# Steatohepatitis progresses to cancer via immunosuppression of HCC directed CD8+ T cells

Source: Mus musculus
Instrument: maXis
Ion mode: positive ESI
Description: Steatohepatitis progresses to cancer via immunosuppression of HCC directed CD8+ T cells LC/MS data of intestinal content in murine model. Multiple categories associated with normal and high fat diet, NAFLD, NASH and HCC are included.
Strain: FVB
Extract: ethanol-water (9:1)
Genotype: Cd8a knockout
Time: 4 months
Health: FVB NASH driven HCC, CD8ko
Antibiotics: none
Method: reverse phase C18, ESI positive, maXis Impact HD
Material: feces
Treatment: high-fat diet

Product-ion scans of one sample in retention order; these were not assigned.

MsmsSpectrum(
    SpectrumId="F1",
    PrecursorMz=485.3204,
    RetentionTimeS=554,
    MZ=np.array([112.9926,115.0510,122.1079,131.0832,180.1189,197.1295,201.1777,242.1149,279.2266,309.1726,333.2247,346.1349,356.1993,385.2156,399.2719,407.3210,435.7381,460.1467,465.1559,465.3661,467.3696,482.3406,482.3937,483.1266,483.2810,483.3481,483.3964,485.3252]),
    int=np.array([79,115,106,91,97,115,97,79,79,160,85,85,88,85,91,82,124,94,97,115,85,112,151,109,154,103,124,1000])
)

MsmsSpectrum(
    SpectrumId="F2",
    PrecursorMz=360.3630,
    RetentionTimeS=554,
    MZ=np.array([91.0523,96.0850,109.1014,116.0590,119.0873,126.0209,137.0570,153.0251,162.0863,208.0730,213.1396,215.1318,223.0026,229.0736,239.0800,245.2221,247.1271,250.2530,251.0881,267.2647,303.0471,317.1779,319.0866,335.1858,336.8051,342.3100,347.6676,360.3589]),
    int=np.array([101,119,88,93,137,93,123,93,141,123,234,150,167,123,93,106,115,115,123,106,110,238,176,370,97,93,110,1000])
)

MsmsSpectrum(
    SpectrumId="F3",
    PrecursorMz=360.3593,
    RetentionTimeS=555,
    MZ=np.array([95.0815,113.1291,139.0740,197.1158,205.1018,207.2062,212.1182,246.8821,249.9434,252.2654,261.2240,267.2251,268.2582,268.3081,271.1762,301.1237,313.3720,317.1747,317.2465,319.1976,333.1751,335.1929,336.1907,339.2231,342.3061,343.3135,358.2666,360.3644]),
    int=np.array([94,91,65,74,106,65,132,62,59,74,59,82,112,171,74,68,85,79,59,56,115,215,76,62,71,79,115,1000])
)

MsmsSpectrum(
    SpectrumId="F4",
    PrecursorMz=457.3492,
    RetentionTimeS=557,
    MZ=np.array([111.0413,122.0705,165.0672,165.0954,166.1325,181.1253,226.0682,229.0144,241.1806,245.2240,255.2047,275.1828,294.2739,300.6803,317.1872,319.7120,345.2168,369.3485,375.2859,383.7225,384.7013,393.3189,422.2271,441.3242,441.4254,443.0128,455.2718,457.3506]),
    int=np.array([29,32,26,30,26,43,26,27,27,27,35,41,27,35,43,34,40,34,32,30,34,27,32,48,27,38,34,1000])
)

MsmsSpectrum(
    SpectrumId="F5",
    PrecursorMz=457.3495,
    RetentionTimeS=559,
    MZ=np.array([99.0404,115.0344,121.0678,123.0824,155.1069,168.0421,169.1035,202.0873,229.1591,245.0389,264.2389,295.0669,308.1320,326.2208,328.1968,348.3336,358.2391,380.1551,385.3364,406.2759,411.7229,437.2338,437.7896,453.4189,454.2340,454.3867,455.3489,457.3499]),
    int=np.array([60,134,36,31,34,37,38,33,33,30,38,34,33,36,49,33,55,41,34,36,31,33,36,31,33,59,31,1000])
)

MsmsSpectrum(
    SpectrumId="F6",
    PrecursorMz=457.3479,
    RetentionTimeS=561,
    MZ=np.array([80.9449,124.0382,126.0222,189.0320,193.0984,219.1736,225.1708,257.1974,269.0174,275.1412,279.1361,286.1959,303.1813,331.2126,332.2223,357.2287,368.3228,389.2993,395.3409,405.4059,419.3036,423.3463,436.2990,441.3333,446.2532,449.2545,455.2783,457.3511]),
    int=np.array([49,54,44,52,66,63,47,45,49,56,61,58,47,52,105,49,47,51,59,44,45,44,52,52,47,96,63,1000])
)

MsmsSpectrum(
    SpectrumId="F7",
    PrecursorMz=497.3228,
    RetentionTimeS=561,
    MZ=np.array([75.0425,83.0838,98.9862,153.0920,155.0101,157.0684,159.1232,173.0185,222.0565,229.0469,230.0516,279.1983,295.2173,321.2804,359.2584,418.3381,423.2814,423.4574,457.2586,457.7297,459.3890,463.2795,477.3934,482.2772,486.7888,494.3328,495.3441,497.3200]),
    int=np.array([116,144,170,85,1000,116,104,130,83,551,177,78,76,76,73,92,310,87,95,71,87,128,71,90,71,69,199,778])
)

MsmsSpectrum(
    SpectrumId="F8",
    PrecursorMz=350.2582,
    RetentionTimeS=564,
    MZ=np.array([81.0575,85.1026,95.0867,103.0225,112.0287,114.0255,121.0335,123.1184,131.0019,141.0460,149.0083,167.0007,167.0245,175.9796,231.1422,240.1504,291.2350,295.1989,303.1475,303.1932,307.1446,313.2133,320.2545,331.2179,332.1476,332.2111,348.2622,350.2599]),
    int=np.array([54,63,74,44,364,50,172,59,290,43,141,43,67,44,190,50,46,41,76,54,41,87,39,444,57,39,148,1000])
)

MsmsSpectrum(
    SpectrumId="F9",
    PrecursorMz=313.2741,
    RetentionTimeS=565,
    MZ=np.array([81.0681,83.0839,85.0995,95.0910,109.1015,155.0149,163.1120,165.0659,166.1669,173.0620,189.0002,203.0305,256.1152,257.2488,258.2526,267.1350,280.1892,286.1963,294.1491,297.1422,298.2476,301.6876,311.2449,311.3073,313.2704]),
    int=np.array([100,58,67,73,58,71,58,44,56,49,51,51,67,104,53,60,69,44,40,62,49,56,58,84,1000])
)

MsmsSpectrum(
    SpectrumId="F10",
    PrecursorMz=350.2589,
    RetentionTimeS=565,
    MZ=np.array([85.1028,99.0223,101.0574,112.0283,115.0405,130.9993,149.0142,152.0533,195.0760,213.0879,219.1982,223.0500,229.1467,231.1443,247.2482,250.1868,271.2070,282.0974,288.9920,313.2057,325.1747,329.2009,331.2173,332.2167,348.2568,350.2589]),
    int=np.array([60,47,40,182,31,100,137,55,43,37,40,229,27,240,39,48,45,50,42,155,23,34,171,31,108,1000])
)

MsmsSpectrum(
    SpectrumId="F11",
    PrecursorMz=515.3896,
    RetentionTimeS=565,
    MZ=np.array([112.0275,142.0276,160.0759,188.0969,197.0842,220.0631,223.0497,225.0925,231.1446,287.1219,295.1989,296.1217,298.2582,313.2007,341.3082,347.2825,350.2607,350.7611,351.2577,405.3015,406.2602,480.2785,499.3378,506.2993,512.3029,512.3939,513.2957,513.3480]),
    int=np.array([134,149,61,65,94,99,88,61,252,61,116,61,61,84,185,65,1000,510,74,63,65,107,120,65,74,65,115,424])
)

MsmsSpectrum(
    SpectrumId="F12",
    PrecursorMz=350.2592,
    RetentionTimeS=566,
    MZ=np.array([112.0277,114.0206,149.0106,169.0540,169.1259,173.0096,180.0746,184.0730,185.0162,193.1227,210.1490,219.1240,220.0216,223.0477,231.1469,232.1457,240.1504,272.1805,309.9090,311.1921,313.1973,318.2108,326.1695,328.1626,331.2137,332.2202,348.2491,350.2581]),
    int=np.array([295,83,115,70,94,70,64,64,67,91,64,75,110,279,86,78,67,89,105,72,174,89,110,80,174,96,196,1000])
)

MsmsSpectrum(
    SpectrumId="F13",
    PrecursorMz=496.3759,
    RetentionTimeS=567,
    MZ=np.array([83.0877,85.1003,95.0447,98.9828,121.0992,127.0838,141.1670,155.0097,173.0243,192.1385,203.1781,229.0505,285.1734,313.2284,318.2787,322.3387,448.3881,453.3362,475.3724,478.2573,478.3688,478.4116,479.3442,487.3449,493.3481,493.3852,494.3795,496.3728]),
    int=np.array([99,84,61,68,62,62,70,440,99,68,88,271,70,62,64,117,88,362,127,88,240,81,70,70,66,105,165,1000])
)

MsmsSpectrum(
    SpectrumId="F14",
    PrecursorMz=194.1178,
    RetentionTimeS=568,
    MZ=np.array([102.9448,131.0015,135.0435,190.1425,194.1158]),
    int=np.array([97,88,175,78,1000])
)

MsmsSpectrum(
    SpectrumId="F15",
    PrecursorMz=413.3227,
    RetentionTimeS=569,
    MZ=np.array([88.0376,104.0529,127.1115,137.1304,144.0666,149.1337,155.1080,190.9576,217.1665,293.0507,300.2282,311.1918,313.2029,313.2826,329.1924,331.2137,337.1686,343.1627,353.2700,375.3095,383.2230,393.3683,394.7862,407.1962,411.0992,411.2751,411.3284,413.3224]),
    int=np.array([40,37,51,37,37,50,45,37,37,34,56,107,51,53,62,132,59,34,36,39,48,51,40,36,65,43,37,1000])
)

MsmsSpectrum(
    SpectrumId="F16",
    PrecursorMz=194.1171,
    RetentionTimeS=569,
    MZ=np.array([74.9741,107.0489,140.9914,154.9631,167.0210,171.0347,194.1155]),
    int=np.array([144,81,106,119,203,64,1000])
)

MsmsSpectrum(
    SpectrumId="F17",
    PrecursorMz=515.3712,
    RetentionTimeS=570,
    MZ=np.array([99.0794,123.1156,142.0285,173.1289,223.0468,223.1433,231.1454,240.1461,279.1300,293.2075,295.1898,313.1785,331.2385,332.2126,341.2985,342.3174,344.2099,350.2599,350.7659,351.2567,405.2500,473.2982,475.3037,477.2573,512.3641,513.2882,513.3514,515.3724]),
    int=np.array([156,118,209,217,118,125,274,179,133,141,125,156,148,145,293,152,198,1000,430,259,125,312,213,129,175,297,776,966])
)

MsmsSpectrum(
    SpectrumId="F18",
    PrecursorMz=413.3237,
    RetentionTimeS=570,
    MZ=np.array([135.1115,143.1062,150.0621,160.0769,161.1232,165.0690,184.0748,207.0481,217.0703,234.1573,248.1491,258.2309,285.1721,291.1953,293.1710,295.2071,299.2304,307.1906,313.2086,331.2135,352.0987,352.2025,357.1173,358.9939,394.8927,411.2324,411.2784,413.3240]),
    int=np.array([60,79,83,69,56,74,53,60,76,60,104,58,53,67,58,51,53,49,86,234,53,65,74,86,90,74,58,1000])
)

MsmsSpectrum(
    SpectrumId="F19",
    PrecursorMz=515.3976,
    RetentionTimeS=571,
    MZ=np.array([112.0270,131.0024,142.0266,223.0459,231.1432,240.1456,259.2137,267.0902,295.1914,313.2055,319.2483,331.2160,332.2430,350.1658,350.2573,350.7619,351.2670,352.2587,387.2391,388.2551,405.2502,411.1800,437.9012,462.2803,473.2982,513.2924,513.3539,515.3930]),
    int=np.array([60,39,34,58,157,44,44,26,41,42,26,77,27,26,1000,347,69,32,90,36,38,30,31,27,39,51,201,239])
)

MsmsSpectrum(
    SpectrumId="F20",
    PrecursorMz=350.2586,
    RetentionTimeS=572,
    MZ=np.array([81.0712,83.0920,95.0813,97.0981,121.0323,121.1007,146.0899,149.0149,167.0237,175.1522,187.0801,217.1954,220.0377,223.0530,231.1463,239.2332,251.0781,258.2369,279.2354,295.1417,295.1960,313.2039,313.2795,316.9658,331.2156,334.2517,335.2036,350.2565]),
    int=np.array([34,30,51,41,89,61,29,70,53,31,37,29,29,46,36,29,29,28,29,35,79,234,50,38,286,27,28,1000])
)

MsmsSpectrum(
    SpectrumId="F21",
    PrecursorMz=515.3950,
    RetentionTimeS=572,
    MZ=np.array([112.0280,114.0232,130.9996,149.0114,205.1212,223.0461,231.1429,295.1934,313.2073,313.2725,331.2154,350.1761,350.2584,350.7601,351.2619,359.2750,359.7659,387.2384,473.6603,495.3325,497.3162,499.3581,512.2933,512.3493,512.3781,513.3051,513.3542,515.3959]),
    int=np.array([72,28,69,33,32,119,82,58,54,37,167,36,1000,372,123,46,28,57,34,29,42,60,30,28,30,50,328,220])
)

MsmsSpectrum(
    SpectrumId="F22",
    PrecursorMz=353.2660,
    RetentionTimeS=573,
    MZ=np.array([83.0827,112.0316,138.0549,171.1157,184.0693,207.0445,259.0571,263.2382,293.2315,297.1986,306.2436,312.2415,313.2729,314.2001,320.2325,329.1543,332.2208,333.1980,334.1670,335.2067,336.2051,343.2852,345.7270,348.8824,349.1574,349.8561,351.2665,353.2656]),
    int=np.array([24,43,19,18,32,33,15,22,20,14,22,37,21,21,25,31,11,18,25,21,22,48,33,32,23,12,105,1000])
)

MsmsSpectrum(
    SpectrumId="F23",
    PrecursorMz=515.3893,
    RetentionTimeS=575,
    MZ=np.array([125.0753,147.1223,149.0076,151.1545,174.8507,223.0534,231.1410,233.1124,264.1627,313.2058,328.7198,331.2119,349.2350,350.2576,350.7592,351.2634,354.3606,367.1928,369.2218,387.2397,417.2935,462.2704,495.3436,499.3367,500.3922,512.2968,513.2287,513.3551]),
    int=np.array([68,56,59,75,50,50,96,62,49,184,50,116,80,1000,312,60,49,80,52,55,59,55,49,65,52,75,60,773])
)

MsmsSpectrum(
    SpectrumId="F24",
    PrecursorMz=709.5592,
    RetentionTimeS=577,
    MZ=np.array([130.9972,268.8837,292.8544,353.1736,353.2652,354.2713,355.2770,356.7569,363.2690,363.7700,369.7337,376.1909,376.2756,377.2693,379.2806,380.2871,489.7904,494.2898,529.3979,541.4137,541.9062,542.4141,547.4081,614.3380,633.4614,691.5246,707.4152,707.4972]),
    int=np.array([23,20,27,23,1000,241,35,22,110,69,21,22,32,25,806,160,20,22,25,76,52,20,23,21,23,27,21,45])
)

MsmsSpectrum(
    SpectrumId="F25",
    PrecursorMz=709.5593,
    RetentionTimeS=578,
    MZ=np.array([112.0280,184.0730,211.0346,231.1398,290.1929,298.1169,339.2296,349.2755,350.2538,353.2660,354.2686,355.2756,363.2684,363.7726,368.2925,376.2727,378.2750,378.3303,379.1942,379.2815,380.2852,381.2906,513.2935,528.3987,528.9106,541.4146,541.9162,707.5001]),
    int=np.array([34,23,15,17,19,18,33,27,24,950,251,26,72,29,16,32,29,17,16,1000,242,22,21,17,20,29,18,24])
)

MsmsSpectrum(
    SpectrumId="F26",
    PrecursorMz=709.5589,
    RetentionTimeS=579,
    MZ=np.array([184.0724,223.0458,231.1436,232.1449,249.1830,352.2583,353.2653,354.2683,355.2703,363.2679,363.7718,364.2676,376.2837,376.7729,377.2668,379.2820,380.2870,381.2856,403.3398,413.2185,492.3865,528.4013,541.4048,541.9149,554.4236,706.5042,707.3611,707.4376]),
    int=np.array([44,19,25,16,15,18,1000,157,41,119,34,31,31,38,21,994,237,35,18,20,18,28,16,55,18,18,19,34])
)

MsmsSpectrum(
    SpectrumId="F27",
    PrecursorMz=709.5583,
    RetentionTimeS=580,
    MZ=np.array([223.0490,244.1506,277.1768,326.2541,339.2250,353.2652,354.2305,354.2704,363.2628,363.7686,369.3147,376.2731,376.7776,379.0688,379.2278,379.2827,380.2858,387.3490,398.2773,422.8087,528.4095,528.9130,541.4106,541.9004,554.4403,707.4036,707.5116,707.7304]),
    int=np.array([38,37,25,26,27,1000,30,223,248,34,37,113,47,27,24,680,122,25,34,35,78,53,74,30,29,36,39,30])
)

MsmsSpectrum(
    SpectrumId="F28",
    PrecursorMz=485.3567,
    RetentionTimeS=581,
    MZ=np.array([79.0533,95.0868,119.0851,147.0775,154.0597,166.0275,175.0725,177.1381,181.0733,185.0905,197.0816,198.0831,217.0868,223.0978,237.1159,262.1548,321.2187,321.2731,322.2810,331.1951,356.2431,393.2763,425.3114,437.3007,449.2914,483.3034,483.3675,485.3584]),
    int=np.array([13,13,20,16,14,15,15,15,19,13,75,20,20,18,31,20,15,108,20,19,14,15,14,17,15,28,91,1000])
)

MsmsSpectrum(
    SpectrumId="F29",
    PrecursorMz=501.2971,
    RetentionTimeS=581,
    MZ=np.array([105.8565,117.0717,121.0979,131.0051,141.9568,153.1321,164.0597,165.0600,185.1305,187.1489,208.0417,263.1088,268.2315,291.2411,322.2148,339.2177,350.2434,350.7468,359.3059,363.2544,386.2489,475.3994,483.3225,485.3682,497.9591,498.3252,499.3343,501.2949]),
    int=np.array([55,49,82,52,49,43,50,53,58,50,49,44,44,46,46,105,89,50,61,50,47,46,44,55,44,122,293,1000])
)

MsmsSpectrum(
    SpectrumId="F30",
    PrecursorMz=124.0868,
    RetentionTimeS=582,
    MZ=np.array([105.9390,124.0861]),
    int=np.array([72,1000])
)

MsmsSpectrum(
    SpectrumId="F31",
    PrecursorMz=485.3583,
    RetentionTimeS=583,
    MZ=np.array([81.0732,135.1187,183.0423,184.0249,187.0671,187.1508,197.0803,237.1139,259.1623,262.1526,263.1372,313.2082,321.2720,322.2718,323.2803,337.2358,345.2048,423.2406,437.2366,470.3217,473.2849,482.2863,482.3479,482.3788,483.3095,483.3407,483.3824,485.3598]),
    int=np.array([20,19,13,13,17,14,47,14,14,17,16,16,52,15,21,16,13,20,13,16,13,16,20,23,35,48,85,1000])
)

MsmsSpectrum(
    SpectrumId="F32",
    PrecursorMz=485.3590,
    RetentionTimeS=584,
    MZ=np.array([109.0996,167.0694,177.1657,191.1432,197.0811,224.1139,226.2207,229.1632,246.1641,299.1997,321.2775,322.2297,339.2543,342.1975,347.1447,357.2288,369.2564,417.1936,431.3432,448.3429,470.2981,471.3532,477.4177,482.3340,483.2560,483.2968,483.3777,485.3575]),
    int=np.array([11,10,9,9,38,14,9,11,10,11,29,9,10,12,10,9,9,9,9,11,9,25,9,19,9,17,136,1000])
)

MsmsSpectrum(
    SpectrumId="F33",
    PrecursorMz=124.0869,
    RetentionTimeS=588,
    MZ=np.array([124.0417,124.0864]),
    int=np.array([334,1000])
)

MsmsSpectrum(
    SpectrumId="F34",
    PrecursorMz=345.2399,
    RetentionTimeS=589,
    MZ=np.array([97.0617,107.0799,146.0210,169.0172,184.0702,209.1499,231.2053,239.2301,292.3080,321.1537,322.2610,340.2366,343.1571,343.1858,345.2370]),
    int=np.array([74,85,51,57,99,85,65,62,60,62,45,48,54,102,1000])
)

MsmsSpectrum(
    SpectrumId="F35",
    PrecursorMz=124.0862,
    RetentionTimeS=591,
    MZ=np.array([123.0962,123.8663,124.0386,124.0865]),
    int=np.array([184,33,629,1000])
)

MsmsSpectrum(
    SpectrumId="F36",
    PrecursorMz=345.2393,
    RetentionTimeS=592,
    MZ=np.array([83.0851,121.1025,151.1125,167.0833,253.2576,273.0586,303.1846,311.2473,326.3086,329.2146,339.2441,341.2030,343.1983,343.2690,345.2419]),
    int=np.array([91,72,88,75,85,47,60,110,78,66,66,91,66,72,1000])
)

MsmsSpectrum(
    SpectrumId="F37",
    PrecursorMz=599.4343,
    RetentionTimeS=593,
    MZ=np.array([104.0384,119.0851,140.0665,183.1131,192.1177,199.0305,227.1313,253.1221,261.2301,279.1919,293.1443,308.7623,319.1926,320.1569,320.1977,337.2063,338.2072,339.1965,342.1967,347.9076,355.2167,388.3239,563.4178,570.3412,596.3995,597.3647,597.4351,599.4319]),
    int=np.array([54,42,69,44,48,47,45,47,54,44,49,44,269,44,93,1000,322,55,45,45,155,52,49,47,78,61,103,245])
)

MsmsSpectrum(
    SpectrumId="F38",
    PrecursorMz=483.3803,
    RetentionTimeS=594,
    MZ=np.array([125.0971,127.0123,161.1398,205.0806,205.1675,232.1008,251.0945,259.1563,264.2535,267.8344,311.9771,336.2500,337.2131,352.1858,356.2577,364.0472,370.0382,384.3349,428.8876,440.2860,441.3048,447.3493,453.3752,454.3334,480.0625,481.2979,481.3603,483.3777]),
    int=np.array([24,21,19,26,19,22,16,20,22,21,16,21,16,16,18,16,16,17,22,24,36,17,37,22,16,64,250,1000])
)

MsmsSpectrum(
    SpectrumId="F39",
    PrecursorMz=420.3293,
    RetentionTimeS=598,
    MZ=np.array([103.0731,119.0192,135.0779,161.0961,171.1372,172.1399,173.1391,176.9823,195.0338,213.0788,235.0972,235.1664,258.1589,287.1902,287.2441,305.2112,322.2212,337.2065,350.3217,365.2880,370.2670,378.2381,385.3257,387.1842,401.2967,401.3400,405.3547,418.3187]),
    int=np.array([60,48,50,54,1000,50,54,56,58,46,48,46,65,48,62,48,50,56,58,56,58,46,50,52,46,52,56,115])
)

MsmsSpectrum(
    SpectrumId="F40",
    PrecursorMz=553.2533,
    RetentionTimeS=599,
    MZ=np.array([100.0493,101.0732,115.0767,115.9609,123.0840,159.0983,206.1590,223.0491,224.1324,251.2030,263.9052,267.2007,269.1389,278.1014,379.3159,397.3212,419.1831,503.1320,517.4539,519.4285,529.3284,533.3997,550.2994,550.3947,551.2391,551.3444,551.3768,553.2557]),
    int=np.array([32,40,33,23,25,53,28,24,26,24,24,32,27,32,41,27,36,42,25,28,30,24,26,44,26,64,47,1000])
)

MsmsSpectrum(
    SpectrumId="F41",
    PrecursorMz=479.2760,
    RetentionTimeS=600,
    MZ=np.array([130.9997,137.0543,138.1004,139.1093,153.9971,157.0849,163.0768,163.1078,171.1155,195.0834,197.1564,205.1614,207.2060,227.1089,265.2503,325.7482,357.2736,363.2895,380.2670,412.3571,425.2665,429.8096,439.2081,459.3214,460.4258,477.3908,477.4300,479.2755]),
    int=np.array([85,87,87,87,68,87,104,87,109,68,87,76,82,76,66,126,68,85,98,93,79,71,68,93,76,251,93,1000])
)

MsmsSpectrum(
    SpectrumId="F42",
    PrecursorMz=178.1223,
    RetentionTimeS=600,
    MZ=np.array([74.9329,91.0557,119.0482,154.0319,155.9687,159.9709,178.1208]),
    int=np.array([64,50,89,110,82,170,1000])
)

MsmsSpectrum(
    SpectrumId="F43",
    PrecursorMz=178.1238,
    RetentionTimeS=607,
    MZ=np.array([84.0146,93.0106,119.0514,167.0227,178.1216]),
    int=np.array([181,149,335,79,1000])
)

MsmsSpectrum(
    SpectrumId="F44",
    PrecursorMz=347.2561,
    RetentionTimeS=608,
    MZ=np.array([96.0896,136.0720,144.0105,153.0883,163.1173,165.1222,182.9910,186.1210,208.0074,225.1752,270.9779,301.2954,305.1456,336.1755,342.1994,345.1373,345.2104,345.2764,347.2584]),
    int=np.array([43,41,45,36,52,68,45,43,39,37,36,39,27,52,36,43,107,55,1000])
)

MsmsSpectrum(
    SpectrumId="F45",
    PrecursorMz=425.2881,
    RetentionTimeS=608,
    MZ=np.array([83.0837,109.1029,139.0741,150.1009,155.0108,159.1181,163.1158,165.0913,166.0921,177.0907,191.1081,213.1956,234.1613,289.2049,299.3038,303.2301,345.2053,347.8349,371.2997,387.3283,402.1884,405.3231,407.3605,417.3697,423.1806,423.2738,423.2993,425.2857]),
    int=np.array([19,17,18,31,26,20,22,260,22,21,42,22,18,27,29,17,27,16,23,19,17,32,38,20,18,21,25,1000])
)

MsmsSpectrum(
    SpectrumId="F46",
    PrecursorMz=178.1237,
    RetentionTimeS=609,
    MZ=np.array([91.0531,100.0148,119.0489,176.1155,178.1223]),
    int=np.array([93,68,151,179,1000])
)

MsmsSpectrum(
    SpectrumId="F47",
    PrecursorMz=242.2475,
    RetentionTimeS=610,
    MZ=np.array([164.0264,216.1213,225.0148,233.1382,242.2498]),
    int=np.array([54,85,103,94,1000])
)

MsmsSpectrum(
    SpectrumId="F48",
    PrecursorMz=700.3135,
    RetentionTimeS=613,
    MZ=np.array([184.0737,337.0271,637.3048,659.2880,660.2908,661.2938,662.2953,677.3046]),
    int=np.array([108,10,26,1000,341,55,15,17])
)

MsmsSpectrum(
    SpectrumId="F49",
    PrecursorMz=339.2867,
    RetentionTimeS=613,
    MZ=np.array([124.0738,158.0038,177.0884,201.0226,222.0871,229.1527,239.1648,242.1194,257.2520,263.1689,265.1150,277.2150,278.2126,295.1909,303.2333,312.7454,313.2017,324.0839,331.2141,332.1430,332.1985,337.1613,337.2725,339.2885]),
    int=np.array([78,85,74,57,46,99,113,81,39,78,57,92,117,148,85,127,71,57,177,60,85,127,590,1000])
)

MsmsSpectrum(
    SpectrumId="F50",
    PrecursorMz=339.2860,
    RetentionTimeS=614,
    MZ=np.array([95.0826,257.2439,259.2444,261.1620,275.2628,276.7159,280.1483,282.1352,294.7354,295.2359,303.2376,303.2986,304.1301,312.2224,313.2061,314.2173,323.2621,331.2164,332.0366,332.2159,337.2032,337.2674,339.2867]),
    int=np.array([41,30,31,60,65,65,41,38,31,40,40,43,33,71,78,45,58,195,20,55,38,520,1000])
)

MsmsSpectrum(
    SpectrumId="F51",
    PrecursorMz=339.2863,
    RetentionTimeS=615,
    MZ=np.array([111.1197,171.1384,181.1533,204.1422,204.1911,209.1933,213.1603,214.0965,229.0774,266.0564,267.0957,285.0270,291.1563,294.2325,299.7134,301.2200,301.2490,303.2340,313.2097,314.2161,331.2164,332.2097,335.2153,337.1534,337.1938,337.2260,337.2693,339.2866]),
    int=np.array([17,16,15,25,16,22,19,20,20,21,21,24,21,84,41,20,20,13,19,21,62,20,16,21,24,67,567,1000])
)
